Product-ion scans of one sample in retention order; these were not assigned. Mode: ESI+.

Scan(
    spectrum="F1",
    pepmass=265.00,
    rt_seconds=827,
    peak_list=[(241.988, 100), (229.119, 61), (247.129, 43), (223.978, 42), (256.004, 30), (86.061, 23), (181.098, 19), (248.114, 11), (241.964, 4), (212.092, 4)]
)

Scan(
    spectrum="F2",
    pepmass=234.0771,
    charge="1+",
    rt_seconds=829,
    peak_list=[(234.078, 100), (144.993, 90), (72.082, 40), (112.074, 22), (73.085, 5)]
)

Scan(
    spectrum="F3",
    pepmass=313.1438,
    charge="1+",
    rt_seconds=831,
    peak_list=[(91.055, 100), (149.024, 58), (203.858, 5)]
)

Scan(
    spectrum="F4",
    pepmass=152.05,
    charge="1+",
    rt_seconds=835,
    peak_list=[(152.048, 100), (59.074, 18), (58.066, 16), (134.061, 2), (122.015, 2), (97.945, 1), (92.108, 1), (89.061, 1), (66.077, 1)]
)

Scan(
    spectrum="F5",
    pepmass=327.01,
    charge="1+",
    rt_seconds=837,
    peak_list=[(98.985, 100), (174.993, 39), (251.001, 20), (309.108, 4), (132.920, 3), (321.981, 2), (283.120, 2), (70.081, 2)]
)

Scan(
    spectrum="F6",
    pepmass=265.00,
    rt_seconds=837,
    peak_list=[(241.988, 100), (223.978, 41), (256.004, 31), (229.118, 24), (247.129, 17), (86.061, 12), (181.098, 10), (248.114, 4), (237.994, 2)]
)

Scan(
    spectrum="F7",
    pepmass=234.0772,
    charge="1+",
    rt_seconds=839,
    peak_list=[(234.078, 100), (144.994, 86), (112.074, 21), (72.082, 10), (216.088, 5)]
)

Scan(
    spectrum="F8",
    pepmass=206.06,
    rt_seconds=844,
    peak_list=[(146.982, 100), (149.024, 96), (116.054, 38), (150.027, 18), (86.097, 14), (142.036, 12), (57.071, 5), (84.082, 5), (90.056, 4), (88.041, 4)]
)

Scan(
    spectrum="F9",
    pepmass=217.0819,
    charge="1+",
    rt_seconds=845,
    peak_list=[(189.088, 100), (102.056, 50), (217.083, 29), (143.082, 22), (173.082, 13), (171.077, 12), (155.071, 12), (190.091, 6), (111.045, 5), (199.072, 5)]
)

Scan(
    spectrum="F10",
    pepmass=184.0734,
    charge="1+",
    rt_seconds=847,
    peak_list=[(184.074, 100), (86.097, 24), (125.001, 13), (60.082, 6), (87.101, 1)]
)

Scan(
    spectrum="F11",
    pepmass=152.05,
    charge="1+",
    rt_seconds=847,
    peak_list=[(152.048, 100), (59.074, 18), (58.066, 13), (134.061, 2), (112.126, 1), (68.009, 1), (50.014, 1), (50.946, 1), (82.040, 1), (59.003, 1)]
)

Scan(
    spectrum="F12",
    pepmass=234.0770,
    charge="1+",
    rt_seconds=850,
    peak_list=[(234.078, 100), (144.994, 88), (112.074, 21), (72.082, 5), (216.088, 5), (163.005, 2)]
)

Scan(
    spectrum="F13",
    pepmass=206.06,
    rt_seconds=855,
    peak_list=[(146.982, 100), (149.024, 43), (116.054, 17), (86.097, 13), (150.027, 7), (57.071, 5)]
)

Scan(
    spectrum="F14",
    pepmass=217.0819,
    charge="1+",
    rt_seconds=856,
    peak_list=[(189.088, 100), (102.056, 44), (217.083, 24), (143.082, 21), (171.077, 12), (155.071, 12), (173.082, 10), (58.066, 5), (190.091, 5), (111.045, 5)]
)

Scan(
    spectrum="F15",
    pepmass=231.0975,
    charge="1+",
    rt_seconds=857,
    peak_list=[(70.066, 100), (231.099, 28), (120.066, 23), (84.045, 8), (74.061, 3), (213.088, 3), (102.056, 2)]
)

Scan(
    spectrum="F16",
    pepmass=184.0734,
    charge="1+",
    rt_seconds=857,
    peak_list=[(184.074, 100), (86.097, 26), (125.000, 13), (60.082, 6), (87.101, 1), (98.985, 1), (104.108, 1)]
)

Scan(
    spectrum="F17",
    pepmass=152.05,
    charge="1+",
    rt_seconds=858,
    peak_list=[(152.048, 100), (59.074, 17), (58.066, 16), (134.061, 1), (77.077, 1)]
)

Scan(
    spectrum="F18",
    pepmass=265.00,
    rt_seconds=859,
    peak_list=[(241.989, 100), (223.978, 47), (256.004, 36), (201.053, 10), (183.043, 10), (83.050, 3), (153.032, 3), (248.114, 2)]
)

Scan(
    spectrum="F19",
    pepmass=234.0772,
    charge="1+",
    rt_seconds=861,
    peak_list=[(234.078, 100), (144.994, 94), (112.074, 26), (216.087, 4)]
)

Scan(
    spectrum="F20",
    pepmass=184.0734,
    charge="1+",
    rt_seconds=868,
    peak_list=[(184.074, 100), (86.097, 26), (125.001, 14), (60.082, 6), (104.108, 1), (98.985, 1)]
)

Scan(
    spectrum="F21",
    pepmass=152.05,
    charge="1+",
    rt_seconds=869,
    peak_list=[(152.048, 100), (59.074, 19), (58.066, 14), (111.851, 1), (141.908, 1), (57.984, 1)]
)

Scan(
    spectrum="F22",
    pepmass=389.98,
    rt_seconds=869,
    peak_list=[(389.986, 100), (149.024, 55), (167.035, 15), (71.087, 14), (57.071, 6), (343.979, 2), (74.979, 2), (113.122, 2), (169.839, 2), (84.912, 1)]
)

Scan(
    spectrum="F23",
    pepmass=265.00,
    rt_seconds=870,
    peak_list=[(241.989, 100), (223.978, 49), (256.005, 33), (248.114, 3)]
)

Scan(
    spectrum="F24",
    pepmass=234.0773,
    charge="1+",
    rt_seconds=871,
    peak_list=[(234.078, 100), (144.994, 97), (112.074, 23), (216.087, 7), (72.082, 2)]
)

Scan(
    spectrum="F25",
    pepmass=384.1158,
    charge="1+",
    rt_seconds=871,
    peak_list=[(252.074, 100), (384.116, 82), (253.077, 3)]
)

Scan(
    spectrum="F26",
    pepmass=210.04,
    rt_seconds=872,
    peak_list=[(210.038, 100), (166.048, 40), (118.051, 27), (106.028, 12), (103.030, 7), (131.835, 7)]
)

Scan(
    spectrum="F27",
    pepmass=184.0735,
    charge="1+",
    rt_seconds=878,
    peak_list=[(184.074, 100), (86.097, 26), (125.001, 14), (60.082, 6), (87.101, 1), (98.985, 1), (104.108, 1)]
)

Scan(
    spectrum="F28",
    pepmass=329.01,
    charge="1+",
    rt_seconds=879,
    peak_list=[(98.985, 100), (174.993, 26), (176.989, 15), (252.999, 13), (251.001, 3), (194.890, 2), (240.998, 2), (52.063, 2)]
)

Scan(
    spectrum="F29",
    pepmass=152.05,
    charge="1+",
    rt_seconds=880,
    peak_list=[(152.048, 100), (59.074, 20), (58.066, 14), (89.061, 2), (134.060, 2), (132.852, 1)]
)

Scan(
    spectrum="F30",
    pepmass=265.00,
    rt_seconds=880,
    peak_list=[(241.989, 100), (223.978, 44), (256.004, 36), (248.114, 3)]
)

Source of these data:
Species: Mycobacterium_sp
Mass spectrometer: Q Exactive
Preparation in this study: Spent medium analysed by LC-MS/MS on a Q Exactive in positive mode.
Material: spent medium
Treatment: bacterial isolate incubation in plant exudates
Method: Q Exactive, positive mode, LC-MS/MS
Strain: URHB0044
Data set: Avena isolates exudates uptake
